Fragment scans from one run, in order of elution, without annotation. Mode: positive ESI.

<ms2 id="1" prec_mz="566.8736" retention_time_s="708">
<masses>130.0500 159.0398 226.8661 227.0596 266.0863 271.2386 295.0837 363.0978 364.1087 365.1051 431.1136 432.1229 437.4968 480.7667 499.1439 510.8213 564.5983 564.8780</masses>
<heights>11 31 11 96 24 12 28 100 24 12 70 13 11 13 11 12 12 16</heights>
</ms2>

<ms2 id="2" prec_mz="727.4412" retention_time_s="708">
<masses>201.0335 227.0597 231.1957 241.1849 303.2366 321.3287 337.2925 385.1347 438.6552 525.0796 591.7870 593.1298 613.9105 657.6833 659.0421 685.7631 724.8681 725.8708</masses>
<heights>43 100 44 43 41 54 41 45 56 61 48 56 41 68 43 81 49 43</heights>
</ms2>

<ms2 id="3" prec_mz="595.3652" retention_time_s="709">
<masses>218.1828 227.0643 230.2141 361.2805 363.1076 392.2665 397.4410 400.4512 431.1211 457.0788 525.5408 526.5523 535.8847 538.8511 557.7504 592.8051 593.6523 593.6913</masses>
<heights>25 100 25 26 46 35 25 25 24 34 69 46 27 45 31 25 61 26</heights>
</ms2>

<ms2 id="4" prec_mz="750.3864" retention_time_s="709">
<masses>227.0560 693.6824 694.6776 709.7235 710.7278 711.7243 712.7241 713.7245</masses>
<heights>3 6 3 100 45 62 20 3</heights>
</ms2>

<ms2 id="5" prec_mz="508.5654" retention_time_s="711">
<masses>144.1463 155.1428 259.2331 266.0938 289.3146 305.1179 338.0208 371.4397 393.4427 422.4258 437.4488 439.4690 441.5092 442.5014 506.5174 506.7176 506.7865 506.8193</masses>
<heights>50 51 43 41 54 68 42 46 48 41 100 76 71 52 41 46 74 87</heights>
</ms2>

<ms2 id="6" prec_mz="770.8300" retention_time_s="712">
<masses>108.1300 159.0366 227.0576 229.0654 234.0773 266.0846 363.0984 431.1209 432.1238 499.1451 506.5036 568.6359 569.1582 628.4088 635.1834 635.4052 636.1833 742.2574</masses>
<heights>12 48 100 19 13 20 33 31 29 33 14 16 28 15 38 13 22 12</heights>
</ms2>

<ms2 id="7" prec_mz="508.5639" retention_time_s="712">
<masses>112.0992 139.1351 163.0141 227.0609 259.2393 305.1046 371.3320 371.3857 373.1219 437.4370 438.1383 438.4417 439.4353 441.4996 469.5428 475.5036 506.2951 508.5666</masses>
<heights>36 34 32 33 42 34 34 36 36 46 34 39 61 44 35 36 34 100</heights>
</ms2>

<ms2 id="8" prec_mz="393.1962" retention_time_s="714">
<masses>113.1471 121.0460 122.1568 159.1607 195.2049 227.0611 240.2551 262.2999 285.2113 323.1906 329.3904 359.2852 364.3331 390.4587 391.3010 391.3712 391.4467</masses>
<heights>46 45 49 44 48 67 40 40 44 53 58 64 44 47 45 100 82</heights>
</ms2>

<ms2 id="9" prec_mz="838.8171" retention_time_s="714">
<masses>159.0399 173.1672 227.0582 266.0785 307.2435 363.1057 367.2574 431.1234 480.8102 499.1406 567.1637 635.1790 645.2287 703.2111 704.1989 771.2130 771.8555 776.0951</masses>
<heights>21 10 100 15 10 25 11 15 10 14 16 18 10 31 10 18 20 14</heights>
</ms2>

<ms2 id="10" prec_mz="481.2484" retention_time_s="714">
<masses>130.0432 166.1633 209.1358 209.1617 276.2783 372.1534 375.4366 405.9679 438.6761 439.4686 439.6732 441.5076 442.5115 478.5821 478.7621 479.4826 479.5136 479.5625</masses>
<heights>29 32 31 33 29 31 28 31 76 39 31 100 53 32 38 53 85 31</heights>
</ms2>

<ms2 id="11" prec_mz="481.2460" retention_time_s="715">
<masses>127.1043 144.1440 159.0380 221.2581 244.0444 244.0662 279.1520 363.3541 371.3326 410.4738 438.6804 441.5086 446.5175 451.4319 474.5455 479.4776 479.6768 479.7401</masses>
<heights>54 43 40 47 31 45 33 36 36 33 53 100 34 35 52 64 36 47</heights>
</ms2>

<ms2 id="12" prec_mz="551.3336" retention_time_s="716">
<masses>185.1683 227.0705 230.2012 240.0797 401.3009 416.3067 464.7491 481.4862 482.4738 482.5052 503.4802 534.7776 543.6423 548.7931 548.8820 549.0776 549.4416 549.5303</masses>
<heights>64 70 53 54 52 53 59 100 83 69 58 53 75 52 75 56 63 59</heights>
</ms2>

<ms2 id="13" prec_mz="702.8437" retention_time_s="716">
<masses>159.0397 226.9660 227.0585 261.2345 289.2372 295.0746 345.3242 346.3184 362.3115 363.1031 401.4184 402.1257 402.4200 431.1194 473.5793 499.1411 567.1555 699.7565</masses>
<heights>60 9 61 9 24 16 21 11 9 53 19 10 15 100 9 29 18 14</heights>
</ms2>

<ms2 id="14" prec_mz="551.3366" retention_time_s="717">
<masses>127.0999 227.0584 230.2377 283.2486 292.2994 408.6651 411.5074 481.4913 482.4871 492.8001 503.4789 507.0652 534.7749 535.7986 548.8487 549.5881 549.6534 549.6882</masses>
<heights>35 35 35 43 40 36 35 100 62 50 48 40 72 38 59 58 35 47</heights>
</ms2>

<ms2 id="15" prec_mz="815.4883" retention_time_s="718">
<masses>73.9734 138.1830 159.0411 227.0581 293.0645 295.0719 363.3565 387.1213 425.9592 472.5076 616.8033 643.8680 651.6711 725.1348 811.9390 812.9083 813.8756 813.9755</masses>
<heights>26 22 23 100 21 23 28 21 22 27 24 22 23 24 39 23 58 25</heights>
</ms2>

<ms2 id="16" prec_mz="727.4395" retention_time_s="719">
<masses>119.1397 121.1467 227.0571 279.2943 426.8106 427.3043 437.3507 457.0401 605.1708 681.7975 683.8044 685.7645 723.8672 724.8271 725.0161 725.7880 725.8541 725.9274</masses>
<heights>91 46 59 40 43 37 46 41 39 100 80 62 50 41 40 72 40 54</heights>
</ms2>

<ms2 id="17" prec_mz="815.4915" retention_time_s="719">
<masses>134.0788 136.1757 160.0409 227.0560 244.0532 255.3019 273.3178 325.2194 347.4258 363.0946 364.0999 431.1174 481.1374 547.7429 679.7631 703.2161 811.8888 813.9020</masses>
<heights>67 65 63 97 62 71 63 64 63 100 68 73 64 69 91 78 68 92</heights>
</ms2>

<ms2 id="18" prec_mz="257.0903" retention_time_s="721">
<masses>146.9037 189.1325 199.1628 199.1994 206.1908 208.9900 211.1134 226.1788 239.2044 255.1815 255.2386</masses>
<heights>71 62 66 88 62 73 96 80 100 79 84</heights>
</ms2>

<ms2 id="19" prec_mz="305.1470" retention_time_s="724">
<masses>109.0954 129.9818 207.0898 212.1558 231.0916 233.2084 251.2561 261.7045 303.0952 303.1300</masses>
<heights>57 39 42 43 44 45 40 39 100 44</heights>
</ms2>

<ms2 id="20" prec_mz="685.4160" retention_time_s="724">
<masses>129.9864 149.0416 221.0739 226.9496 241.1039 276.1530 362.9383 378.4174 385.7706 423.9218 494.5693 537.9097 598.4014 603.8377 617.3727 619.4615 664.0942 683.4309</masses>
<heights>9 10 7 10 7 8 8 7 9 8 16 11 7 8 7 7 7 100</heights>
</ms2>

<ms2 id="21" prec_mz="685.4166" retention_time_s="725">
<masses>142.0923 157.1277 159.0097 227.0040 235.1556 243.2959 266.0191 296.2693 431.0128 470.0283 494.6797 495.6923 496.4029 538.1136 681.7348 682.3699 683.4415 683.5936</masses>
<heights>6 5 12 14 6 5 7 6 10 8 11 6 5 5 5 6 5 100</heights>
</ms2>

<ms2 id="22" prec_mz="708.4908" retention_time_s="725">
<masses>266.0246 310.2569 363.2398 383.2325 402.0464 439.3095 440.3111 495.3833 496.3873 497.3887 551.4632 552.4666 553.4682 607.5300 608.5415 663.6136 664.6149 665.6071</masses>
<heights>8 6 6 12 7 26 10 100 44 7 68 24 8 11 14 50 24 12</heights>
</ms2>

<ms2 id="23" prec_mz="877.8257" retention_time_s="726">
<masses>103.0018 125.8291 158.9971 215.1367 215.1747 217.1552 218.1536 227.0036 246.1296 261.1906 266.0257 309.1094 431.0067 470.0432 609.0154 742.0532 815.7328 873.7606</masses>
<heights>6 6 9 11 12 100 18 28 6 6 13 7 7 11 10 6 7 9</heights>
</ms2>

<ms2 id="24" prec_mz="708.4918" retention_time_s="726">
<masses>380.4302 383.3268 439.4194 440.4185 441.4217 495.5095 496.5134 497.5126 551.5994 552.6027 553.6061 607.6910 608.6906 609.7004 663.7811 664.7833 665.7874 666.7965</masses>
<heights>2 6 22 6 2 85 30 4 53 14 4 27 9 4 100 44 15 4</heights>
</ms2>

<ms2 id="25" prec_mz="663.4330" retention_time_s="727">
<masses>159.0405 177.1903 227.0598 327.2388 345.0668 363.1050 383.3282 384.3327 431.1248 439.4206 440.4220 495.5089 496.5172 497.5083 551.5996 552.6038 607.6913 608.6946</masses>
<heights>9 6 29 14 6 13 14 8 13 47 25 100 22 7 15 12 20 25</heights>
</ms2>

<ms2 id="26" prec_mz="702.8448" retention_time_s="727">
<masses>159.0396 227.0600 228.0598 295.0802 363.1080 402.1471 403.3017 429.1638 431.1268 439.4136 472.5402 495.5037 499.1350 551.5967 567.1706 607.6923 663.7844 685.7653</masses>
<heights>56 95 11 15 24 11 11 10 66 45 11 100 16 34 20 19 59 12</heights>
</ms2>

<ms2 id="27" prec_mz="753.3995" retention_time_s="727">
<masses>94.1110 227.0613 419.4526 431.1418 496.5141 499.1675 630.6893 683.7691 683.8268 685.7719 686.7748 687.7804 693.7128 695.6827 709.7275 710.7306 711.7350 712.7312</masses>
<heights>11 11 11 8 10 9 9 10 7 100 90 19 10 10 37 42 52 31</heights>
</ms2>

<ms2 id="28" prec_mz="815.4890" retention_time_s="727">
<masses>106.1140 135.1672 136.0635 152.1978 153.1991 159.0421 189.1741 198.0717 227.0594 257.2062 266.0855 363.1027 483.5354 485.5160 552.5925 684.6183 685.7672 813.8976</masses>
<heights>28 31 27 27 26 27 33 26 41 26 31 51 29 44 28 26 100 34</heights>
</ms2>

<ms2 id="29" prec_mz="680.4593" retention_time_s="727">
<masses>307.2526 383.3299 384.3289 439.4184 440.4232 441.4272 495.5094 496.5117 497.5176 551.5989 552.6088 553.6116 607.6902 608.6946 663.7809 664.7801 665.7827 678.7996</masses>
<heights>4 8 4 33 8 4 100 30 8 30 13 4 13 4 77 28 9 5</heights>
</ms2>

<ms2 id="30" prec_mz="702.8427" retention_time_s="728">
<masses>159.0397 161.0442 227.0615 229.0668 295.0775 363.1078 431.1231 431.2527 439.4178 481.4968 490.9968 495.4404 495.5079 551.5955 567.1607 569.1739 607.6800 663.7794</masses>
<heights>13 9 44 10 8 28 54 6 22 7 7 7 100 35 7 7 18 76</heights>
</ms2>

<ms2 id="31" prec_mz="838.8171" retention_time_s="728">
<masses>159.0422 173.1617 174.1649 227.0603 228.0658 229.0750 363.0983 431.1245 499.1444 567.1671 568.1844 606.2410 635.1871 685.7577 686.7908 703.2138 771.2186 771.8707</masses>
<heights>13 100 13 66 8 8 8 8 8 22 7 7 8 8 12 22 8 12</heights>
</ms2>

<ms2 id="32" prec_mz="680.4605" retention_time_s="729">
<masses>363.3390 383.3237 384.3324 439.4179 440.4203 441.4198 495.5085 496.5092 497.5114 551.5970 552.6016 607.6880 608.7007 663.7784 664.7826 665.7858 677.7314 677.8045</masses>
<heights>3 5 5 23 13 4 97 32 5 44 18 14 7 100 59 13 3 4</heights>
</ms2>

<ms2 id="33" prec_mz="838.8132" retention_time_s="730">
<masses>173.1612 174.1655 176.2273 227.0591 266.0895 295.0805 363.1004 382.2023 431.1221 499.1319 567.1719 635.1932 686.7932 703.2082 703.9669 771.2354 771.8594 772.8719</masses>
<heights>100 15 9 60 6 13 14 7 9 12 14 8 9 14 13 9 8 8</heights>
</ms2>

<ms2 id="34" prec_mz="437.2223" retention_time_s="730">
<masses>142.1207 261.1818 271.1103 351.2848 359.3909 361.4167 434.4128 435.4377 435.5007</masses>
<heights>80 80 87 85 72 69 82 100 91</heights>
</ms2>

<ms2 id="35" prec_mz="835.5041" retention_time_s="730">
<masses>151.8318 170.2030 173.1612 174.1648 174.2159 175.1670 176.2250 222.0811 227.0600 295.0795 363.1039 380.1034 431.1302 507.5265 567.1760 635.1810 703.2132 771.8505</masses>
<heights>5 6 100 12 9 5 7 5 30 12 17 5 10 6 28 9 12 7</heights>
</ms2>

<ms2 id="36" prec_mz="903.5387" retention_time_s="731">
<masses>227.0605 243.2094 243.2391 244.2467 245.2179 295.0925 431.1198 635.1903 703.2138 771.2334 825.9374 826.9323 853.9487 854.9619 885.9843 886.9901 887.9936 901.9995</masses>
<heights>100 18 16 17 37 14 34 16 19 34 36 37 20 25 73 22 37 14</heights>
</ms2>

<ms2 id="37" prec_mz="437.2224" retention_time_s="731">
<masses>184.9622 184.9812 234.0960 301.0989 331.3385 368.2326 371.3528 434.3981 434.4976 435.4332 435.5059</masses>
<heights>39 51 54 46 39 44 49 57 100 58 46</heights>
</ms2>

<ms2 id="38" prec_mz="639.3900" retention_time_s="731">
<masses>161.0348 198.0685 227.0676 243.2334 270.0831 309.2860 337.1057 363.0952 402.1401 422.1249 467.3236 549.5934 569.5963 584.1702 636.6888 637.7130 637.7855 637.8331</masses>
<heights>45 40 40 41 44 43 39 45 79 45 60 40 40 40 100 42 56 63</heights>
</ms2>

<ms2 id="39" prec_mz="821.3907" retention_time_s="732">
<masses>148.1677 157.1591 158.1754 161.1889 162.2055 227.0650 228.0636 354.3416 363.0944 411.2459 440.9330 486.0317 488.5930 685.7797 685.8932 686.7747 687.7734 818.9211</masses>
<heights>8 12 11 11 9 29 9 9 15 9 8 10 9 100 9 60 9 8</heights>
</ms2>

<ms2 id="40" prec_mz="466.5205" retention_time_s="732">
<masses>128.0096 149.0970 159.0347 188.1487 199.1885 227.0670 231.0321 234.0986 266.0960 275.2966 283.3218 381.3318 408.0778 463.5064 464.0099 464.5354 464.7654 464.9949</masses>
<heights>34 41 55 29 27 27 32 29 100 28 29 34 31 41 52 45 36 32</heights>
</ms2>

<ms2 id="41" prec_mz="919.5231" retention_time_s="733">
<masses>227.0604 257.2238 257.2629 258.2318 259.2086 259.2354 261.2607 262.2227 262.2677 271.1318 280.2705 412.3641 431.1225 477.6827 538.4894 591.5540 592.5876 663.7745</masses>
<heights>13 100 13 23 16 12 10 7 7 8 7 7 9 7 7 13 11 10</heights>
</ms2>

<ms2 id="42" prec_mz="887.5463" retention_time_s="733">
<masses>227.0590 227.2016 459.4418 470.1531 473.4678 487.4839 495.7953 515.4855 516.4954 517.5126 519.5063 547.5414 548.5348 575.5497 576.5466 577.5488 869.9743 870.9835</masses>
<heights>36 12 20 10 17 11 8 46 22 9 8 11 12 100 68 13 13 8</heights>
</ms2>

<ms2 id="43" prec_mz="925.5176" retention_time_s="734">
<masses>130.1032 159.0377 227.0586 254.1695 261.2554 262.2576 267.0989 363.0961 394.1959 431.1221 448.1368 494.8044 567.1711 865.9291 866.9649 881.9803 893.9700 907.9776</masses>
<heights>31 35 87 33 100 39 37 46 38 53 35 71 38 44 44 55 35 36</heights>
</ms2>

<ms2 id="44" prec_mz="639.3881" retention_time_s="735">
<masses>106.1170 159.0435 189.1732 227.0666 310.7192 380.0886 390.0584 402.1245 501.1422 553.5701 569.5826 606.6721 620.9681 636.8849 637.1491 637.5612 637.6733 637.7562</masses>
<heights>61 48 40 100 55 42 41 42 43 68 74 47 48 45 50 44 42 53</heights>
</ms2>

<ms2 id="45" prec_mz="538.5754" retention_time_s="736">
<masses>227.0593 266.0905 267.0930 269.0850 281.1828 282.1902 453.9910 470.1824 492.7943 495.7697 503.3526 504.3546 507.3546 520.7884 520.8306 535.5222 536.5859 536.8688</masses>
<heights>28 96 16 19 18 14 18 13 12 16 14 12 13 14 24 23 24 100</heights>
</ms2>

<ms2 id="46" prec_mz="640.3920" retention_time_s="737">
<masses>112.9310 159.0343 197.1778 227.0638 233.0942 241.1846 243.0308 258.2527 265.3327 365.1007 433.1306 470.1449 479.7843 487.4724 507.3367 567.8995 569.5828 570.5771</masses>
<heights>67 53 86 100 68 66 54 51 55 54 58 91 53 63 54 53 80 62</heights>
</ms2>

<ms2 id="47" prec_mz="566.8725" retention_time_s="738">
<masses>159.0387 227.0607 257.1786 295.0802 317.2547 363.0991 364.0955 397.4520 431.1149 432.1030 463.3388 499.1508 506.7803 521.7466 522.8383 564.3368 564.6064 564.8654</masses>
<heights>51 70 11 27 12 100 15 12 45 13 11 21 11 11 16 12 18 19</heights>
</ms2>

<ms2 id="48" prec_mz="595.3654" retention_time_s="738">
<masses>159.0348 185.9785 227.0584 246.2160 394.1131 431.1241 439.4760 525.5364 527.5559 530.7800 548.7396 555.7198 557.1475 576.8677 592.6901 592.9249 593.6374 593.7800</masses>
<heights>51 83 91 39 44 100 56 73 50 39 41 38 45 39 46 42 52 39</heights>
</ms2>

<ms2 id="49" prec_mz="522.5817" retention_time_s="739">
<masses>151.1072 227.0599 239.8578 268.2170 321.0035 421.4311 441.4527 454.8505 455.4791 465.7250 480.7402 480.7914 482.7586 490.5541 504.2874 520.0837 520.6877 520.8257</masses>
<heights>27 26 26 27 29 28 27 29 47 30 84 26 31 26 34 26 50 100</heights>
</ms2>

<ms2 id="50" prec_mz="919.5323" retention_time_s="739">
<masses>227.0600 476.4862 503.4847 504.4913 515.4935 531.4955 532.4966 559.4985 560.5091 591.5421 592.5489 593.5537 659.6005 660.6103 677.6222 678.6283 679.6244 832.9483</masses>
<heights>6 7 15 8 4 31 8 12 6 100 34 8 19 9 26 14 7 5</heights>
</ms2>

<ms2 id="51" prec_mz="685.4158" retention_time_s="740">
<masses>190.2080 198.0735 227.0633 228.0668 288.0793 337.0909 354.8944 360.2552 393.3629 402.1458 461.2400 474.1450 494.8014 495.8052 499.1547 624.6455 682.4072 683.7581</masses>
<heights>9 16 19 8 8 9 8 8 9 9 9 9 17 10 9 9 11 100</heights>
</ms2>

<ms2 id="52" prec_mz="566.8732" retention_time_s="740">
<masses>159.0383 227.0600 229.0601 232.0498 252.0736 295.0814 316.3301 363.0953 417.3581 431.1209 432.1263 465.5703 499.1419 510.9258 520.8120 529.6940 530.7881 564.8792</masses>
<heights>74 96 18 14 12 35 12 100 13 55 12 15 17 15 13 19 28 27</heights>
</ms2>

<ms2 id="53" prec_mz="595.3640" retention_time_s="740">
<masses>132.9102 155.1647 217.2131 259.2710 295.0994 389.0403 429.5127 457.4613 460.4767 484.3697 509.5089 525.5461 526.5416 538.8536 548.5395 552.8892 592.9243 593.6373</masses>
<heights>41 44 47 41 48 51 41 42 40 43 60 100 57 41 75 47 47 56</heights>
</ms2>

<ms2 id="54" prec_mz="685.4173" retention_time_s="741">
<masses>122.1569 159.0469 191.2366 200.1932 202.0736 207.1082 227.0584 253.3083 271.2091 275.0421 457.4748 478.4820 491.4063 635.2110 647.8612 650.2552 682.2227 683.7654</masses>
<heights>8 16 6 6 7 8 16 6 9 9 6 9 6 7 6 10 6 100</heights>
</ms2>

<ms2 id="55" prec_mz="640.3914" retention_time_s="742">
<masses>108.1300 159.0334 160.0461 186.1745 215.1848 227.0673 233.2222 257.0898 363.1068 402.1210 405.0860 431.1288 494.8016 507.5751 569.5966 575.6647 595.7753 637.7054</masses>
<heights>40 100 41 37 36 61 41 45 36 68 36 52 39 60 68 38 47 57</heights>
</ms2>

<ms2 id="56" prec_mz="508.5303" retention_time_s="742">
<masses>189.1034 227.0573 228.2356 243.2392 266.0825 271.9375 287.2829 288.2826 289.2773 416.4036 437.4385 441.5208 466.2587 466.7188 505.7653 506.5565 506.7933 506.8578</masses>
<heights>31 100 32 35 61 34 35 32 31 35 75 33 32 39 39 64 70 49</heights>
</ms2>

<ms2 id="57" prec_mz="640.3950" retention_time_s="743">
<masses>122.1474 136.1780 159.0388 193.2074 227.0587 231.0928 243.0406 271.2768 301.1132 327.3378 389.1499 525.9854 564.8870 569.5888 570.5771 573.6175 637.6929 638.6606</masses>
<heights>73 67 77 57 100 56 66 61 86 57 62 65 57 72 91 57 76 57</heights>
</ms2>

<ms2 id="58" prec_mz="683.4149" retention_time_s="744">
<masses>173.1656 198.0692 227.0597 233.0945 312.0851 344.1496 345.1771 353.0557 382.0970 447.3077 494.7862 495.8057 496.5048 503.1620 599.2497 614.6359 636.0073 681.7841</masses>
<heights>49 41 100 45 41 42 41 40 38 40 41 52 39 40 40 55 39 41</heights>
</ms2>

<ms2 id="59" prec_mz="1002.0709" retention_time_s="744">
<masses>131.0577 219.1277 227.0607 230.0648 321.0038 363.1048 390.0574 466.7540 480.7621 494.7997 494.8770 495.8058 496.8165 522.8463 523.8447 567.1527 703.2079 850.3585</masses>
<heights>5 5 12 5 4 13 5 8 5 100 5 46 18 29 30 6 9 5</heights>
</ms2>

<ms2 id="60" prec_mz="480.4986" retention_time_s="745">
<masses>139.0976 141.0178 199.1845 255.8846 259.0376 289.8295 293.3140 350.1665 413.0952 437.1765 441.5052 444.5166 456.9981 477.4681 477.5150 478.3342 478.4994 478.7707</masses>
<heights>42 34 35 36 36 36 43 41 39 37 76 35 38 46 70 46 38 100</heights>
</ms2>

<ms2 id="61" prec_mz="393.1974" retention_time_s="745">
<masses>159.0441 189.1719 205.1218 259.2619 327.3811 340.3379 349.3612 356.4420 362.3676 377.1477 391.3737</masses>
<heights>35 33 40 39 33 42 36 38 54 33 100</heights>
</ms2>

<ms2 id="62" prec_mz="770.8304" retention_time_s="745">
<masses>159.0380 227.0593 228.0623 272.0327 295.0948 354.4302 363.0904 421.1336 431.1218 470.1418 499.1450 499.4182 538.1410 539.7031 567.1556 635.1797 636.2220 727.8571</masses>
<heights>19 100 14 10 8 9 22 8 49 9 31 9 10 8 36 17 13 10</heights>
</ms2>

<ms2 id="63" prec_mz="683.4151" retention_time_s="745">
<masses>159.0394 171.1429 227.0571 227.2262 228.0613 309.3341 341.1758 363.0901 380.1229 409.1433 439.3938 447.0976 481.0594 557.5532 612.8162 613.6323 681.7327 681.8519</masses>
<heights>59 52 93 52 60 59 53 53 58 52 52 60 63 52 57 100 53 57</heights>
</ms2>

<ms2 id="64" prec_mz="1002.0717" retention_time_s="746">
<masses>227.0583 230.0650 295.0836 376.0080 431.1133 431.1779 458.0883 465.4853 494.8013 495.8054 496.8094 521.8433 522.8472 523.8527 524.8713 527.0728 538.8663 704.2363</masses>
<heights>15 5 5 5 7 5 5 5 100 28 14 7 26 11 5 6 7 5</heights>
</ms2>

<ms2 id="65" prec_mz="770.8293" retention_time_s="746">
<masses>108.1292 130.0593 159.0400 192.8398 227.0596 231.0901 363.1007 390.0582 431.1211 494.7938 497.1567 499.1412 567.1583 568.1622 635.1776 638.6221 685.7419 701.7429</masses>
<heights>12 10 21 7 100 8 32 8 52 8 8 30 16 8 25 8 12 9</heights>
</ms2>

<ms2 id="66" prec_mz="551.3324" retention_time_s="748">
<masses>108.0162 156.1486 215.1615 284.9896 307.3065 341.3928 402.1263 431.1366 466.3146 481.4935 497.0717 508.7865 509.6181 509.7928 548.6382 548.8826 549.6062 549.8163</masses>
<heights>8 9 8 8 8 9 8 9 9 20 8 100 8 28 9 9 8 12</heights>
</ms2>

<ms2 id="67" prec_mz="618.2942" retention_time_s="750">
<masses>297.2335 299.1688 315.2074 316.2094 317.2081 318.2076 333.2256 334.2261 335.2242 521.4733 522.4752 523.4724 524.4814 564.5179 577.5692 578.5688 579.5651 580.5703</masses>
<heights>9 9 100 17 53 9 43 14 21 50 20 27 14 10 62 29 30 14</heights>
</ms2>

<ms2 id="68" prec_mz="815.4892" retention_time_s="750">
<masses>159.0367 199.0964 227.0577 244.0600 257.0806 306.3215 315.3404 431.1208 431.2735 436.4945 444.5423 448.1065 523.8651 552.6100 611.2309 635.2006 746.1093 747.8123</masses>
<heights>58 31 100 48 27 31 27 29 31 34 29 28 32 27 33 31 27 27</heights>
</ms2>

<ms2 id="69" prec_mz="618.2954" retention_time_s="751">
<masses>226.9449 299.0147 315.0487 316.0476 317.0445 318.0478 333.0569 335.0559 336.0620 521.2080 522.2125 523.2085 524.2100 562.2360 577.2707 578.2774 579.2738 580.2714</masses>
<heights>7 13 61 15 23 6 40 25 10 100 25 53 10 10 99 24 36 16</heights>
</ms2>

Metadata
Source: Cyanobacteria
Acquired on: maXis
Preparation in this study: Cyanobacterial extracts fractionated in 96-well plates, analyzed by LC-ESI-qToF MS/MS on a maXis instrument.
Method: LC-ESI-qToF MS/MS, maXis
Project: Cyanobacteria
